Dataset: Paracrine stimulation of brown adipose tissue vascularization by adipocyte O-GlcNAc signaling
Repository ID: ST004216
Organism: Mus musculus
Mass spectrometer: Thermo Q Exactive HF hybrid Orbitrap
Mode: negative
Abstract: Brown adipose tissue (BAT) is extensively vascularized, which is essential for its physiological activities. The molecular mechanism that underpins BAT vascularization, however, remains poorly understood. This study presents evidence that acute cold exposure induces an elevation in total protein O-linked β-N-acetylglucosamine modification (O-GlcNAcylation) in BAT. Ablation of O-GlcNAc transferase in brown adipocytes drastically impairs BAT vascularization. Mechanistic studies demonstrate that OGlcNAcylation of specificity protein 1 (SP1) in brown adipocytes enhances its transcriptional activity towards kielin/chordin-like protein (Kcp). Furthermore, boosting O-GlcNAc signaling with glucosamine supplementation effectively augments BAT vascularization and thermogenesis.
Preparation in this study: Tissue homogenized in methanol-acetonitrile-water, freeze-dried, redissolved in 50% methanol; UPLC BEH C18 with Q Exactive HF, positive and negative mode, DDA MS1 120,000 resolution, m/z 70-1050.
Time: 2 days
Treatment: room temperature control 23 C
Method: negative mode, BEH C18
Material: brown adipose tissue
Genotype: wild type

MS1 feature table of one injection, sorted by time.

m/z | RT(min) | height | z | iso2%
507.4413 | 9.85 | 7.2e4 | - | -
771.5216 | 9.85 | 4.8e4 | 1 | -
253.4920 | 9.85 | 4.8e4 | - | -
313.2383 | 9.85 | 4.7e4 | - | -
738.5095 | 9.85 | 4.7e4 | 1 | -
313.1642 | 9.85 | 3.7e4 | - | -
393.1717 | 9.85 | 3.4e4 | - | -
369.2646 | 9.85 | 3.3e4 | - | -
382.2506 | 9.85 | 3.3e4 | - | -
529.4228 | 9.85 | 3.3e4 | - | -
142.0510 | 9.85 | 3.2e4 | - | -
588.2533 | 9.85 | 2.9e4 | - | -
861.5531 | 9.85 | 2.7e4 | - | -
337.2746 | 9.85 | 2.6e4 | - | -
744.2952 | 9.85 | 2.4e4 | - | -
146.0824 | 9.85 | 1.9e4 | - | -
450.3147 | 9.85 | 1.6e4 | - | -
180.9853 | 9.85 | 1.6e4 | - | -
217.1080 | 9.85 | 1.3e4 | - | -
98.9392 | 9.85 | 1.3e4 | - | -
270.2070 | 9.85 | 1.2e4 | - | -
319.2276 | 9.85 | 1.2e4 | - | -
369.2411 | 9.85 | 1.2e4 | - | -
535.3032 | 9.86 | 2.3e5 | - | -
658.3345 | 9.86 | 7.1e4 | - | -
497.2879 | 9.86 | 6.7e4 | - | -
239.0595 | 9.86 | 5.4e4 | - | -
548.2980 | 9.86 | 4.2e4 | - | -
233.0469 | 9.86 | 3.5e4 | - | -
742.5314 | 9.86 | 3.4e4 | - | -
223.0282 | 9.86 | 2.5e4 | - | -
160.0980 | 9.86 | 2.5e4 | - | -
773.5366 | 9.86 | 2.2e4 | - | -
367.2853 | 9.86 | 1.4e4 | - | -
422.2674 | 9.87 | 2.6e5 | - | -
323.2594 | 9.87 | 2.1e5 | 1 | -
634.3350 | 9.87 | 1.8e5 | 1 | -
570.2818 | 9.87 | 4.1e4 | - | -
556.3179 | 9.87 | 3.5e4 | - | -
167.9749 | 9.87 | 1.8e4 | - | -
157.0507 | 9.87 | 1.7e4 | - | -
392.3167 | 9.88 | 9.1e4 | - | -
1035.6642 | 9.89 | 1.2e5 | 1 | -
328.2215 | 9.89 | 1.2e5 | - | -
302.9840 | 9.89 | 8.2e4 | - | -
659.5086 | 9.89 | 8.0e4 | - | -
208.2465 | 9.89 | 7.0e4 | - | -
325.6116 | 9.89 | 6.1e4 | - | -
135.3355 | 9.89 | 6.1e4 | - | -
103.4901 | 9.89 | 5.3e4 | - | -
224.0693 | 9.89 | 3.6e4 | - | -
313.2752 | 9.89 | 2.6e4 | - | -
189.0769 | 9.89 | 1.5e4 | - | -
677.4576 | 9.90 | 2.3e5 | 1 | -
325.6026 | 9.90 | 2.0e5 | - | -
328.8753 | 9.90 | 1.8e5 | - | -
82.0613 | 9.90 | 1.7e5 | - | -
328.2454 | 9.90 | 1.5e5 | - | -
191.1806 | 9.90 | 1.2e5 | - | -
135.0864 | 9.90 | 9.6e4 | - | -
530.3007 | 9.90 | 8.0e4 | - | -
168.9894 | 9.90 | 7.2e4 | - | -
328.8666 | 9.90 | 6.1e4 | - | -
82.3113 | 9.90 | 5.4e4 | - | -
373.2387 | 9.90 | 5.4e4 | - | -
539.4791 | 9.90 | 5.4e4 | - | -
229.1960 | 9.90 | 5.3e4 | - | -
748.5233 | 9.90 | 5.2e4 | - | -
327.6599 | 9.90 | 5.0e4 | - | -
557.3208 | 9.90 | 4.5e4 | - | -
249.1858 | 9.90 | 3.5e4 | - | -
159.0664 | 9.90 | 2.9e4 | - | -
147.0300 | 9.90 | 2.5e4 | - | -
213.1133 | 9.90 | 2.2e4 | - | -
187.1340 | 9.90 | 2.0e4 | - | -
947.6143 | 9.91 | 9.8e4 | - | -
890.5551 | 9.91 | 5.4e4 | - | -
201.1132 | 9.91 | 4.2e4 | - | -
151.0401 | 9.91 | 2.5e4 | - | -
766.5331 | 9.91 | 2.3e4 | - | -
598.2894 | 9.91 | 2.0e4 | - | -
520.2648 | 9.92 | 2.4e5 | - | -
327.6373 | 9.92 | 2.2e5 | - | -
788.5262 | 9.92 | 1.7e5 | - | -
113.0714 | 9.92 | 1.5e5 | - | -
610.3380 | 9.92 | 1.3e5 | - | -
412.2101 | 9.92 | 7.3e4 | - | -
660.5125 | 9.92 | 7.1e4 | - | -
423.2732 | 9.92 | 7.1e4 | - | -
427.1574 | 9.92 | 3.7e4 | - | -
673.5256 | 9.92 | 3.3e4 | - | -
144.9648 | 9.92 | 2.8e4 | - | -
94.0298 | 9.92 | 2.1e4 | - | -
489.2770 | 9.93 | 2.0e5 | - | -
75.8092 | 9.93 | 9.6e4 | - | -
179.0350 | 9.93 | 6.3e4 | - | -
160.0980 | 9.93 | 2.4e4 | - | -
354.3015 | 9.94 | 1.2e5 | - | -
466.2931 | 9.94 | 6.4e4 | - | -
529.3118 | 9.94 | 5.7e4 | - | -
631.4752 | 9.94 | 5.7e4 | - | -
129.9758 | 9.94 | 3.1e4 | - | -
185.0819 | 9.94 | 2.5e4 | - | -
852.5805 | 9.94 | 2.2e4 | - | -
339.2088 | 9.95 | 2.2e5 | - | -
439.2074 | 9.95 | 2.0e5 | - | -
388.2105 | 9.95 | 8.9e4 | - | -
233.1547 | 9.95 | 3.3e4 | - | -
102.9568 | 9.95 | 2.7e4 | - | -
303.5933 | 9.96 | 1.8e5 | - | -
635.5089 | 9.96 | 1.2e5 | - | -
349.2383 | 9.96 | 1.2e5 | - | -
824.5828 | 9.96 | 1.0e5 | - | -
259.2429 | 9.96 | 6.8e4 | - | -
236.1052 | 9.96 | 4.3e4 | - | -
185.1183 | 9.96 | 2.0e4 | - | -
141.5887 | 9.97 | 1.2e5 | - | -
301.7780 | 9.97 | 1.1e5 | - | -
412.2890 | 9.97 | 1.0e5 | - | -
367.2456 | 9.97 | 9.0e4 | - | -
448.2832 | 9.97 | 5.5e4 | - | -
702.3230 | 9.98 | 8.9e4 | - | -
302.9854 | 9.99 | 1.9e5 | - | -
315.2092 | 9.99 | 1.8e5 | - | -
614.2701 | 9.99 | 1.6e5 | - | -
365.2364 | 9.99 | 1.6e5 | - | -
379.1582 | 9.99 | 1.4e5 | - | -
999.6453 | 9.99 | 1.2e5 | - | -
477.5860 | 9.99 | 1.2e5 | - | -
119.8261 | 9.99 | 1.2e5 | - | -
367.2851 | 9.99 | 1.1e5 | - | -
277.9540 | 9.99 | 1.1e5 | - | -
789.5298 | 9.99 | 7.8e4 | 1 | -
122.0329 | 9.99 | 7.8e4 | - | -
164.0718 | 9.99 | 6.7e4 | - | -
309.1736 | 9.99 | 6.4e4 | - | -
271.2277 | 9.99 | 6.1e4 | - | -
112.9716 | 9.99 | 5.2e4 | - | -
116.0353 | 9.99 | 4.9e4 | - | -
742.5314 | 9.99 | 3.1e4 | - | -
127.0150 | 9.99 | 2.7e4 | - | -
119.5767 | 10.00 | 2.4e5 | - | -
282.2396 | 10.00 | 2.0e5 | - | -
353.2152 | 10.00 | 2.0e5 | - | -
128.0354 | 10.00 | 1.7e5 | - | -
277.1807 | 10.00 | 1.6e5 | - | -
206.9701 | 10.00 | 1.3e5 | - | -
389.2460 | 10.00 | 1.3e5 | - | -
280.8429 | 10.00 | 1.2e5 | - | -
592.3619 | 10.00 | 1.2e5 | - | -
280.5194 | 10.00 | 1.1e5 | - | -
611.5092 | 10.00 | 1.0e5 | - | -
568.3256 | 10.00 | 1.0e5 | - | -
180.0336 | 10.00 | 7.5e4 | - | -
208.2471 | 10.00 | 6.8e4 | - | -
321.2102 | 10.00 | 6.5e4 | - | -
70.3111 | 10.00 | 6.5e4 | - | -
81.2975 | 10.00 | 6.2e4 | - | -
367.2311 | 10.00 | 5.3e4 | - | -
70.3116 | 10.00 | 5.0e4 | - | -
133.9918 | 10.00 | 5.0e4 | - | -
134.0473 | 10.00 | 4.5e4 | - | -
178.0510 | 10.00 | 3.6e4 | - | -
137.0357 | 10.00 | 3.5e4 | - | -
173.1018 | 10.00 | 3.2e4 | - | -
279.9186 | 10.01 | 2.5e5 | - | -
293.1792 | 10.01 | 2.2e5 | - | -
280.5269 | 10.01 | 2.2e5 | - | -
421.2263 | 10.01 | 2.0e5 | - | -
537.3183 | 10.01 | 1.4e5 | - | -
581.4549 | 10.01 | 1.0e5 | - | -
395.2624 | 10.01 | 9.2e4 | - | -
773.5368 | 10.01 | 8.9e4 | - | -
337.2747 | 10.01 | 8.0e4 | - | -
861.5533 | 10.01 | 7.6e4 | - | -
183.0100 | 10.01 | 7.1e4 | - | -
125.0009 | 10.01 | 6.4e4 | - | -
84.8014 | 10.01 | 6.1e4 | - | -
291.2330 | 10.01 | 6.0e4 | - | -
187.0976 | 10.01 | 5.8e4 | - | -
77.7935 | 10.01 | 5.7e4 | - | -
171.0664 | 10.01 | 5.2e4 | - | -
221.1545 | 10.01 | 4.8e4 | - | -
269.1308 | 10.01 | 4.7e4 | - | -
117.0194 | 10.01 | 4.3e4 | - | -
143.0351 | 10.01 | 4.0e4 | - | -
173.0820 | 10.01 | 3.7e4 | - | -
94.9904 | 10.01 | 3.6e4 | - | -
171.0776 | 10.01 | 3.3e4 | - | -
227.1289 | 10.01 | 3.2e4 | - | -
144.9236 | 10.01 | 3.0e4 | - | -
149.8322 | 10.02 | 2.6e5 | - | -
353.2696 | 10.02 | 2.4e5 | - | -
380.3168 | 10.02 | 1.6e5 | - | -
402.3012 | 10.02 | 1.5e5 | - | -
415.2078 | 10.02 | 1.4e5 | - | -
492.3090 | 10.02 | 1.1e5 | - | -
735.2969 | 10.02 | 1.1e5 | - | -
466.1664 | 10.02 | 3.9e4 | - | -
152.9864 | 10.02 | 3.9e4 | - | -
215.1288 | 10.02 | 3.7e4 | - | -
129.0194 | 10.02 | 3.5e4 | - | -
344.2805 | 10.03 | 2.3e5 | - | -
459.2934 | 10.03 | 1.3e5 | - | -
870.5512 | 10.03 | 1.2e5 | 1 | -
186.1136 | 10.03 | 1.1e5 | - | -
466.3534 | 10.03 | 8.5e4 | - | -
201.1133 | 10.03 | 4.6e4 | - | -
515.3249 | 10.03 | 4.1e4 | - | -
522.3194 | 10.03 | 3.6e4 | - | -
624.3528 | 10.04 | 1.2e5 | 1 | -
327.2903 | 10.04 | 9.5e4 | - | -
130.9442 | 10.04 | 6.4e4 | - | -
486.2981 | 10.04 | 3.3e4 | - | -
457.3165 | 10.04 | 3.1e4 | - | -
792.5340 | 10.04 | 2.3e4 | - | -
99.9258 | 10.04 | 2.1e4 | - | -
552.3297 | 10.04 | 1.6e4 | - | -
833.6119 | 10.04 | 1.5e4 | - | -
368.3169 | 10.05 | 8.4e4 | - | -
447.3072 | 10.05 | 5.6e4 | - | -
207.0510 | 10.05 | 4.3e4 | - | -
938.5370 | 10.05 | 3.4e4 | 1 | -
534.3192 | 10.05 | 3.1e4 | - | -
185.0819 | 10.05 | 3.0e4 | - | -
476.2777 | 10.05 | 2.3e4 | - | -
473.2692 | 10.05 | 2.0e4 | - | -
172.0980 | 10.05 | 1.7e4 | - | -
353.3057 | 10.05 | 1.3e4 | - | -
592.3235 | 10.06 | 8.2e4 | - | -
464.3143 | 10.06 | 3.9e4 | - | -
323.2591 | 10.06 | 2.1e4 | - | -
414.3225 | 10.06 | 2.0e4 | - | -
355.3217 | 10.06 | 1.9e4 | - | -
416.2837 | 10.06 | 1.9e4 | - | -
111.0088 | 10.06 | 1.4e4 | - | -
201.1496 | 10.06 | 1.4e4 | - | -
82.3136 | 10.07 | 2.6e5 | - | -
365.2251 | 10.07 | 1.5e5 | 1 | 30
465.2229 | 10.07 | 1.0e5 | 1 | -
82.3143 | 10.07 | 7.7e4 | - | -
82.5644 | 10.07 | 6.7e4 | - | -
414.2261 | 10.07 | 5.6e4 | - | -
328.8439 | 10.07 | 5.1e4 | - | -
661.5239 | 10.07 | 4.6e4 | 1 | -
341.2483 | 10.07 | 3.8e4 | - | -
144.9648 | 10.07 | 2.9e4 | - | -
469.3098 | 10.07 | 2.9e4 | - | -
447.2962 | 10.07 | 2.8e4 | - | -
533.2105 | 10.07 | 2.5e4 | - | -
313.2385 | 10.07 | 2.4e4 | - | -
82.5652 | 10.07 | 1.9e4 | - | -
387.2069 | 10.07 | 1.6e4 | - | -
675.5409 | 10.07 | 1.4e4 | - | -
136.0405 | 10.07 | 1.3e4 | - | -
109.0726 | 10.08 | 1.8e5 | - | -
572.2582 | 10.08 | 1.4e5 | 1 | -
109.0738 | 10.08 | 5.2e4 | - | -
640.2468 | 10.08 | 5.0e4 | - | -
521.2600 | 10.08 | 4.8e4 | - | -
494.2415 | 10.08 | 4.4e4 | - | -
109.3234 | 10.08 | 3.9e4 | - | -
330.9060 | 10.08 | 1.8e4 | - | -
327.6038 | 10.08 | 1.6e4 | - | -
448.9960 | 10.08 | 1.6e4 | - | -
769.5057 | 10.08 | 1.5e4 | - | -
251.2014 | 10.08 | 1.4e4 | - | -
592.3619 | 10.09 | 1.9e5 | 1 | -
335.2199 | 10.09 | 3.9e4 | - | -
468.3091 | 10.09 | 2.6e4 | - | -
185.1183 | 10.09 | 1.8e4 | - | -
227.1652 | 10.09 | 1.4e4 | - | -
504.3089 | 10.10 | 1.0e5 | 1 | -
537.3189 | 10.10 | 4.6e4 | - | -
550.3137 | 10.10 | 3.3e4 | - | -
622.3353 | 10.10 | 3.3e4 | - | -
428.3171 | 10.10 | 3.2e4 | - | -
450.3152 | 10.10 | 2.8e4 | - | -
439.2826 | 10.10 | 1.4e4 | - | -
370.2962 | 10.11 | 1.6e5 | 1 | -
129.9758 | 10.11 | 6.6e4 | - | -
157.0119 | 10.11 | 4.5e4 | - | -
403.2641 | 10.11 | 3.3e4 | - | -
146.9661 | 10.11 | 2.3e4 | - | -
183.1027 | 10.11 | 1.8e4 | - | -
534.2802 | 10.11 | 1.5e4 | - | -
117.0558 | 10.11 | 1.4e4 | - | -
466.2935 | 10.12 | 2.4e5 | 1 | -
317.2486 | 10.12 | 5.8e4 | - | -
360.2673 | 10.12 | 5.5e4 | - | -
288.9527 | 10.12 | 3.3e4 | - | -
220.9655 | 10.12 | 2.3e4 | - | -
356.9399 | 10.12 | 1.7e4 | - | -
362.2644 | 10.12 | 1.7e4 | - | -
238.9316 | 10.12 | 1.3e4 | - | -
526.3505 | 10.13 | 1.7e5 | 1 | -
550.3505 | 10.13 | 5.3e4 | 1 | -
394.3325 | 10.13 | 4.8e4 | - | -
341.3055 | 10.13 | 2.0e4 | - | -
151.0401 | 10.13 | 1.6e4 | - | -
204.1240 | 10.14 | 6.9e4 | - | -
390.2259 | 10.14 | 4.5e4 | - | -
409.2782 | 10.14 | 2.4e4 | - | -
594.3406 | 10.14 | 2.4e4 | - | -
313.0782 | 10.14 | 2.1e4 | - | -
887.5679 | 10.14 | 1.8e4 | 1 | -
393.2676 | 10.14 | 1.8e4 | - | -
530.2856 | 10.15 | 2.3e5 | 1 | -
441.2232 | 10.15 | 1.9e5 | 1 | -
190.1085 | 10.15 | 1.7e5 | 1 | -
179.0351 | 10.15 | 1.4e5 | - | -
611.5062 | 10.15 | 1.3e5 | - | -
75.0087 | 10.15 | 1.2e5 | - | -
438.2988 | 10.15 | 1.1e5 | - | -
263.1650 | 10.15 | 9.9e4 | 1 | -
115.5766 | 10.15 | 9.6e4 | - | -
76.3142 | 10.15 | 9.2e4 | - | -
637.5244 | 10.15 | 9.1e4 | 1 | -
351.2539 | 10.15 | 8.1e4 | - | -
341.2250 | 10.15 | 7.8e4 | - | -
87.0087 | 10.15 | 6.9e4 | - | -
76.5643 | 10.15 | 6.9e4 | - | -
509.2100 | 10.15 | 6.8e4 | - | -
598.2738 | 10.15 | 6.1e4 | - | -
459.2934 | 10.15 | 6.0e4 | 1 | -
304.8876 | 10.15 | 5.9e4 | - | -
160.0980 | 10.15 | 4.3e4 | - | -
774.5465 | 10.15 | 4.2e4 | - | -
180.0337 | 10.15 | 4.1e4 | - | -
381.2595 | 10.15 | 3.9e4 | - | -
112.9716 | 10.15 | 3.5e4 | - | -
119.0350 | 10.15 | 2.9e4 | - | -
144.0667 | 10.15 | 2.9e4 | - | -
776.5269 | 10.15 | 2.8e4 | - | -
199.0976 | 10.15 | 2.8e4 | - | -
115.5779 | 10.15 | 2.7e4 | - | -
666.2617 | 10.15 | 2.7e4 | - | -
128.0102 | 10.15 | 2.6e4 | - | -
354.3011 | 10.15 | 2.3e4 | - | -
81.2975 | 10.15 | 2.3e4 | - | -
77.7935 | 10.15 | 2.0e4 | - | -
473.3072 | 10.15 | 1.9e4 | - | -
309.1526 | 10.15 | 1.7e4 | - | -
790.5408 | 10.15 | 1.7e4 | - | -
84.8014 | 10.15 | 1.6e4 | - | -
140.0354 | 10.15 | 1.6e4 | - | -
323.1684 | 10.15 | 1.6e4 | - | -
423.3591 | 10.15 | 1.6e4 | - | -
211.0724 | 10.15 | 1.5e4 | - | -
283.1371 | 10.15 | 1.4e4 | - | -
200.9892 | 10.15 | 1.4e4 | - | -
201.0768 | 10.15 | 1.4e4 | - | -
249.1494 | 10.15 | 1.4e4 | - | -
154.0510 | 10.15 | 1.4e4 | - | -
168.0415 | 10.15 | 1.3e4 | - | -
115.0208 | 10.15 | 1.2e4 | - | -
146.0824 | 10.16 | 3.6e4 | - | -
580.3621 | 10.16 | 3.2e4 | - | -
379.2780 | 10.16 | 2.9e4 | - | -
118.0510 | 10.16 | 2.4e4 | - | -
189.0769 | 10.16 | 2.4e4 | - | -
313.2745 | 10.16 | 2.3e4 | - | -
145.0871 | 10.16 | 2.0e4 | - | -
105.0193 | 10.16 | 1.9e4 | - | -
187.1340 | 10.16 | 1.9e4 | - | -
131.0714 | 10.16 | 1.9e4 | - | -
383.2568 | 10.16 | 1.8e4 | - | -
241.1444 | 10.16 | 1.8e4 | - | -
199.1340 | 10.16 | 1.8e4 | - | -
469.3465 | 10.16 | 1.7e4 | - | -
337.2052 | 10.16 | 1.7e4 | - | -
249.9758 | 10.16 | 1.6e4 | - | -
254.9167 | 10.16 | 1.6e4 | - | -
767.5454 | 10.16 | 1.5e4 | - | -
355.2843 | 10.16 | 1.4e4 | - | -
175.0977 | 10.16 | 1.3e4 | - | -
232.9866 | 10.17 | 1.7e4 | - | -
186.9295 | 10.17 | 1.4e4 | - | -
180.9731 | 10.19 | 1.8e5 | - | -
391.2619 | 10.19 | 1.6e5 | 1 | 33
115.9207 | 10.19 | 9.6e4 | - | -
351.2903 | 10.19 | 6.3e4 | - | -
492.3089 | 10.19 | 6.0e4 | - | -
852.5801 | 10.19 | 5.6e4 | 1 | -
384.9351 | 10.19 | 5.3e4 | - | -
379.2695 | 10.19 | 5.2e4 | 1 | -
299.1487 | 10.19 | 3.6e4 | - | -
393.1716 | 10.19 | 3.0e4 | - | -
508.3040 | 10.19 | 2.9e4 | - | -
180.9852 | 10.19 | 2.7e4 | - | -
964.5542 | 10.19 | 2.6e4 | 1 | -
104.0353 | 10.19 | 2.4e4 | - | -
775.5500 | 10.19 | 1.9e4 | - | -
242.9433 | 10.19 | 1.7e4 | - | -
824.5464 | 10.19 | 1.6e4 | - | -
335.1499 | 10.19 | 1.4e4 | - | -
135.0313 | 10.19 | 1.3e4 | - | -
285.2183 | 10.19 | 1.2e4 | - | -
301.2383 | 10.20 | 2.1e5 | 1 | -
401.2907 | 10.20 | 1.9e5 | 1 | -
